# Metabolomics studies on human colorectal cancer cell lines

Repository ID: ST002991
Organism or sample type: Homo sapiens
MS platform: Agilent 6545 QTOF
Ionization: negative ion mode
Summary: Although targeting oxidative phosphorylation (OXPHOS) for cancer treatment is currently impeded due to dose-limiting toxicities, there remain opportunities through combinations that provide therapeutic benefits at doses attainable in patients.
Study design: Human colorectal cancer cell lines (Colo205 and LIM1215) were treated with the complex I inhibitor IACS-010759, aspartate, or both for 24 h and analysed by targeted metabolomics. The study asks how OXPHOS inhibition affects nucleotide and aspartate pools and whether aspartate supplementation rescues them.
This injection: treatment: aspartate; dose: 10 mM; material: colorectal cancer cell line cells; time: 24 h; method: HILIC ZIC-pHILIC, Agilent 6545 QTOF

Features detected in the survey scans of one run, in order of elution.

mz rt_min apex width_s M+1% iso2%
165.000 5.50 2.2e3 8 - -
281.002 5.51 3.0e3 43 - -
293.196 5.52 2.6e3 17 - -
444.996 5.52 2.6e3 9 - -
198.971 5.52 2.0e3 43 - -
342.047 5.53 2.8e3 18 - -
173.046 5.53 2.1e3 18 - -
186.113 5.54 3.3e3 37 - -
247.451 5.56 3.7e3 5 - -
311.188 5.58 3.5e3 39 - -
190.070 5.58 2.9e3 51 - -
122.982 5.59 2.5e3 66 - -
95.980 5.60 2.0e3 50 - -
111.000 5.63 3.3e3 106 - -
253.017 5.63 2.8e3 39 - -
120.053 5.64 5.5e3 5 - -
164.035 5.64 2.9e3 106 - -
163.988 5.64 2.1e3 9 - -
594.990 5.66 2.1e3 11 - -
61.003 5.67 2.4e3 89 - -
191.017 5.67 2.1e3 20 - -
444.996 5.70 2.9e3 7 - -
250.980 5.71 2.2e3 9 - -
436.111 5.71 2.1e3 3 - -
391.093 5.71 2.0e3 26 - -
76.981 5.73 2.4e3 108 - -
164.999 5.73 2.4e3 14 - -
190.053 5.75 6.7e3 51 - -
154.947 5.76 2.4e3 20 - -
354.074 5.77 2.7e3 76 - -
352.098 5.78 4.6e3 16 - -
354.052 5.78 4.3e3 47 - -
250.977 5.78 3.0e3 28 - -
252.034 5.79 8.5e3 76 - -
435.105 5.81 8.5e3 17 - -
173.045 5.84 2.4e3 6 - -
344.041 5.85 3.0e3 66 - -
594.989 5.85 2.5e3 7 - -
189.031 5.87 3.4e3 92 - -
794.581 5.87 2.5e3 4 - -
342.025 5.88 4.9e3 78 - -
436.110 5.89 2.6e3 9 - -
92.025 5.91 2.1e3 18 - -
494.995 5.93 3.2e3 6 - -
742.572 5.94 2.5e3 5 - -
262.988 5.94 2.1e3 21 - -
746.547 5.94 2.0e3 37 - -
342.047 5.95 2.8e3 6 - -
155.071 5.95 2.1e3 8 - -
795.557 5.96 2.0e3 37 - -
253.018 5.97 2.6e3 39 - -
716.552 5.99 2.4e3 10 - -
60.009 5.99 2.4e3 60 - -
434.123 6.02 2.6e3 16 - -
391.094 6.02 2.2e3 26 - -
394.999 6.03 3.4e3 9 - -
560.900 6.04 4.4e3 12 - -
444.997 6.04 3.2e3 8 - -
603.986 6.04 2.2e3 8 - -
108.997 6.05 2.8e3 47 - -
774.542 6.06 2.1e3 87 - -
764.546 6.07 2.3e3 6 - -
433.066 6.07 2.1e3 7 - -
342.047 6.08 2.6e3 4 - -
562.898 6.08 2.6e3 9 - -
794.553 6.09 3.9e3 80 - -
325.204 6.11 4.9e3 8 - -
247.456 6.11 4.2e3 7 - -
347.104 6.11 2.2e3 28 - -
480.970 6.12 1.9e3 6 - -
416.112 6.13 4.7e3 11 - -
764.556 6.13 3.0e3 22 - -
196.045 6.13 2.5e3 26 - -
471.966 6.14 3.4e3 12 - -
331.001 6.15 2.4e3 30 - -
297.174 6.15 2.2e3 18 - -
298.913 6.15 2.1e3 83 - -
834.614 6.17 2.0e3 6 - -
744.983 6.20 2.0e3 7 - -
342.047 6.22 2.3e3 13 - -
722.511 6.22 2.3e3 84 - -
834.600 6.25 2.0e3 18 - -
767.538 6.25 2.0e3 84 - -
87.007 6.26 2.1e3 39 - -
560.901 6.28 4.2e3 9 - -
329.115 6.28 2.5e3 158 - -
60.009 6.28 1.9e3 14 - -
742.568 6.30 2.8e3 9 50 -
265.147 6.30 2.3e3 49 - -
833.607 6.31 2.0e3 37 - -
149.995 6.31 2.0e3 5 - -
418.099 6.32 4.7e3 7 - -
281.003 6.33 3.6e3 32 - -
189.048 6.37 2.1e3 22 - -
339.220 6.38 3.8e3 17 - -
416.112 6.41 4.5e3 9 - -
331.001 6.41 2.7e3 11 - -
233.039 6.43 2.6e3 70 - -
581.959 6.44 2.4e3 570 - -
599.183 6.46 2.1e3 16 - -
471.966 6.47 3.8e3 18 - -
434.123 6.47 3.0e3 5 - -
262.988 6.47 2.5e3 106 - -
760.513 6.48 2.1e3 79 - -
560.900 6.51 3.7e3 5 - -
498.978 6.52 2.5e3 5 - -
790.540 6.52 2.0e3 80 - -
603.987 6.53 2.5e3 9 - -
251.030 6.55 2.5e3 47 - -
284.267 6.57 3.1e3 62 - -
352.098 6.58 7.8e3 41 - -
247.455 6.58 4.7e3 8 - -
255.252 6.59 5.9e3 70 - -
764.556 6.61 2.6e3 7 - -
373.104 6.61 2.3e3 46 - -
834.600 6.61 2.0e3 11 - -
344.999 6.62 3.8e3 49 - -
594.987 6.62 2.7e3 11 - -
808.597 6.62 2.1e3 65 - -
251.030 6.64 2.6e3 16 - -
283.283 6.65 7.1e3 66 - -
887.563 6.65 1.9e3 68 - -
716.552 6.66 2.7e3 7 - -
297.172 6.67 3.2e3 5 - -
644.989 6.67 2.5e3 8 - -
544.991 6.69 4.0e3 5 - -
599.156 6.69 3.7e3 75 - -
875.679 6.69 2.0e3 22 - -
444.996 6.71 4.3e3 10 - -
391.093 6.71 2.2e3 34 - -
247.459 6.73 4.6e3 7 - -
380.905 6.73 2.4e3 15 - -
435.105 6.74 9.4e3 13 - -
98.956 6.74 2.3e3 37 - -
380.998 6.74 2.2e3 18 - -
764.550 6.75 2.8e3 36 - -
779.561 6.76 2.2e3 7 - -
373.087 6.77 3.5e3 7 - -
108.033 6.77 2.0e3 22 - -
108.020 6.80 3.3e3 37 - -
250.978 6.82 3.5e3 39 - -
436.109 6.83 2.9e3 10 - -
297.172 6.84 3.7e3 24 - -
293.196 6.84 3.5e3 3 - -
256.236 6.84 2.6e3 68 - -
434.099 6.86 6.4e3 83 - -
195.005 6.86 5.0e3 49 - -
90.021 6.86 4.8e3 108 - -
199.007 6.86 2.7e3 49 - -
295.002 6.87 2.9e3 76 - -
744.581 6.87 2.5e3 9 - -
118.016 6.87 2.2e3 22 - -
828.990 6.88 3.5e3 727 - -
132.923 6.88 3.4e3 65 - -
113.061 6.88 2.1e3 21 - -
326.208 6.88 2.0e3 36 - -
180.989 6.90 8.4e3 60 - -
247.454 6.90 5.3e3 7 - -
364.893 6.90 2.1e3 31 - -
100.961 6.90 2.0e3 13 - -
130.993 6.91 7.4e3 44 - -
418.099 6.91 4.9e3 5 - -
258.940 6.91 2.2e3 5 - -
494.970 6.92 8.6e3 285 - -
135.985 6.92 5.7e3 43 - -
240.157 6.92 2.6e3 16 - -
434.124 6.93 3.6e3 9 - -
265.166 6.93 2.1e3 8 - -
471.966 6.94 6.2e3 9 - -
231.004 6.94 6.2e3 379 - -
606.850 6.94 2.9e3 74 - -
311.188 6.95 8.9e3 68 24 -
430.973 6.95 3.0e3 65 - -
346.934 6.95 2.4e3 18 - -
419.078 6.95 2.2e3 26 - -
329.114 6.96 2.4e3 44 - -
379.931 6.97 2.3e3 55 - -
357.931 6.97 2.1e3 9 - -
132.938 6.99 2.5e3 24 - -
444.995 7.01 4.2e3 3 - -
1171.978 7.01 2.7e3 68 - -
245.003 7.02 5.7e3 62 - -
312.171 7.02 3.9e3 62 - -
604.850 7.02 2.7e3 60 - -
998.014 7.02 2.4e3 65 - -
764.554 7.02 2.0e3 10 - -
94.005 7.03 3.4e3 47 - -
257.930 7.03 2.2e3 9 - -
435.106 7.04 7.7e3 11 - -
131.007 7.04 4.5e3 40 - -
326.187 7.04 4.1e3 60 - -
250.980 7.04 3.8e3 13 - -
141.924 7.04 3.2e3 111 - -
380.905 7.04 2.3e3 16 - -
373.103 7.04 2.0e3 5 - -
416.089 7.05 9.7e3 106 - -
544.992 7.05 4.0e3 5 - -
944.939 7.05 2.9e3 100 - -
380.998 7.05 2.4e3 16 - -
389.100 7.05 2.0e3 8 - -
